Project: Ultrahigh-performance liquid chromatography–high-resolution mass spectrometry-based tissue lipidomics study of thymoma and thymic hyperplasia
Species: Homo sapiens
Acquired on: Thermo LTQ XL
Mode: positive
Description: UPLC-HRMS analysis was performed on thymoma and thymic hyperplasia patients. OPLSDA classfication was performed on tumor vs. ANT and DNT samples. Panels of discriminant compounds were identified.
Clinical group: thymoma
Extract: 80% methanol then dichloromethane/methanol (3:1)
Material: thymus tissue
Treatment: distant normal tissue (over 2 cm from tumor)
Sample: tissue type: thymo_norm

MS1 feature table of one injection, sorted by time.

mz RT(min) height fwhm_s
705.563 10.78 6.7e3 23
759.674 10.80 1.2e4 25
760.666 10.80 8.9e3 17
761.662 10.83 9.1e3 8
804.573 10.83 8.5e3 48
788.669 10.83 7.8e3 7
762.664 10.85 8.0e3 31
429.392 10.86 7.7e3 8
200.147 10.88 1.4e4 5
751.545 10.88 9.3e3 31
762.657 10.88 8.4e3 19
781.619 10.88 7.1e3 14
785.634 10.88 6.4e3 8
788.595 10.89 5.9e4 25
788.583 10.89 4.8e4 16
788.644 10.89 4.5e4 7
811.699 10.89 1.9e4 14
811.633 10.89 1.8e4 9
384.337 10.89 1.8e4 11
759.665 10.89 1.8e4 16
762.569 10.89 1.7e4 17
759.609 10.89 1.6e4 10
864.645 10.89 1.4e4 30
790.656 10.89 8.2e3 23
842.590 10.89 6.7e3 23
792.580 10.89 6.0e3 7
198.279 10.91 2.2e4 22
759.586 10.91 7.2e3 10
789.679 10.92 1.0e4 35
788.476 10.92 8.3e3 25
789.591 10.94 2.5e4 23
198.282 10.94 1.8e4 4
812.699 10.94 1.5e4 10
789.527 10.94 7.4e3 15
702.560 10.94 6.8e3 7
788.821 10.94 6.4e3 7
767.577 10.95 1.0e4 40
834.651 10.95 6.7e3 28
197.408 10.95 6.1e3 32
200.144 10.97 1.5e4 23
197.157 10.97 1.4e4 32
788.515 10.99 1.6e4 10
788.726 10.99 1.5e4 15
812.633 10.99 1.4e4 16
788.487 10.99 1.0e4 19
811.723 10.99 9.1e3 22
788.561 11.00 3.7e4 27
788.549 11.00 3.0e4 25
788.683 11.00 2.3e4 12
762.643 11.00 1.8e4 12
788.700 11.00 1.5e4 14
789.670 11.00 1.5e4 23
811.739 11.00 8.3e3 17
759.587 11.00 7.6e3 14
728.618 11.00 7.2e3 33
785.598 11.00 6.0e3 16
592.565 11.02 3.2e4 26
788.691 11.02 2.1e4 11
826.569 11.02 1.0e4 22
728.502 11.02 6.5e3 7
384.323 11.02 6.2e3 16
385.340 11.02 6.1e3 11
781.620 11.02 6.0e3 20
811.635 11.03 1.6e4 16
728.585 11.03 1.5e4 8
728.532 11.03 1.3e4 16
788.505 11.03 1.1e4 12
759.607 11.05 9.7e3 16
788.738 11.05 8.3e3 17
785.620 11.05 8.2e3 23
785.688 11.05 8.2e3 31
788.451 11.05 6.1e3 24
762.634 11.06 1.4e4 10
734.604 11.08 1.2e4 30
759.613 11.08 1.1e4 11
728.536 11.08 9.6e3 9
799.638 11.08 7.3e3 20
833.648 11.10 1.2e4 32
970.717 11.10 8.6e3 13
788.539 11.11 2.3e4 16
789.573 11.11 9.9e3 26
200.140 11.11 9.7e3 8
1171.954 11.11 6.9e3 36
807.634 11.11 6.6e3 14
198.284 11.13 1.9e4 9
662.570 11.13 1.1e4 30
618.581 11.14 6.7e3 38
966.184 11.14 6.3e3 20
788.652 11.16 5.5e4 29
811.705 11.16 2.1e4 27
198.281 11.16 1.8e4 6
811.637 11.16 1.7e4 19
384.360 11.16 1.7e4 70
338.333 11.16 1.1e4 7
785.631 11.16 9.0e3 25
763.639 11.16 7.4e3 21
413.785 11.16 6.3e3 30
788.673 11.17 2.0e4 29
663.574 11.17 6.2e3 17
429.415 11.19 1.5e4 27
